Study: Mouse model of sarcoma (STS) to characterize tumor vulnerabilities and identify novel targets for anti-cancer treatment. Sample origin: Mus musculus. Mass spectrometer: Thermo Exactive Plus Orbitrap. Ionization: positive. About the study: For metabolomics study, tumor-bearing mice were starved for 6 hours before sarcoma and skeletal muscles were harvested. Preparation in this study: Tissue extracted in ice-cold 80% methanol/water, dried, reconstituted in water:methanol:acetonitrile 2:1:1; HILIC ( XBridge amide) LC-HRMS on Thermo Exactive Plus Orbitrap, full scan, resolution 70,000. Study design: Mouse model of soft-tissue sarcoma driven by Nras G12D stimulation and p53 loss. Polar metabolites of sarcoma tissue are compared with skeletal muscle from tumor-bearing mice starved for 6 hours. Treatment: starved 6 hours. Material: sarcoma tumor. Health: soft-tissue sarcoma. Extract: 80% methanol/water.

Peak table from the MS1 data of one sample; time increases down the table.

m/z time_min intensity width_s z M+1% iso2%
172.907 8.96 1.0e5 9 - - -
456.791 8.96 1.0e5 14 - - -
702.737 8.96 1.0e5 9 - - -
619.272 8.96 9.8e4 9 - - -
184.886 8.96 9.6e4 13 - - -
332.962 8.96 7.8e4 12 - - -
279.953 8.96 7.7e4 20 - - -
848.699 8.96 7.6e4 8 - - -
234.956 8.96 7.5e4 5 - - -
554.769 8.96 7.4e4 10 - - -
219.893 8.96 7.2e4 9 - - -
248.933 8.96 6.5e4 9 - - -
472.862 8.96 3.7e4 12 - - -
136.933 8.98 3.9e5 14 - - -
222.900 8.98 1.7e5 12 - - -
806.805 8.98 1.2e5 8 - - -
750.721 8.98 1.1e5 9 - - -
332.927 8.98 9.9e4 10 - - -
74.084 8.98 9.7e4 5 - - -
83.722 8.98 7.6e4 10 - - -
234.891 8.98 7.5e4 5 - - -
322.875 8.98 7.1e4 5 - - -
166.951 8.98 7.0e4 16 - - -
234.876 8.98 6.5e4 12 - - -
810.763 8.98 6.4e4 9 - - -
234.895 8.98 6.2e4 13 - - -
848.739 8.98 5.0e4 9 - - -
360.812 8.98 4.3e4 13 - - -
618.772 9.00 4.0e5 9 1 58 -
826.777 9.00 3.6e5 8 1 9 -
768.734 9.00 3.2e5 9 - - -
708.828 9.00 3.2e5 9 - - -
814.726 9.00 2.3e5 9 1 73 35
715.749 9.00 2.3e5 10 2 47 -
710.788 9.00 2.2e5 8 - - -
785.705 9.00 2.1e5 10 - - -
182.889 9.00 1.7e5 14 - - -
662.792 9.00 1.5e5 6 - - -
686.787 9.00 1.5e5 10 - - -
564.815 9.00 1.5e5 7 - - -
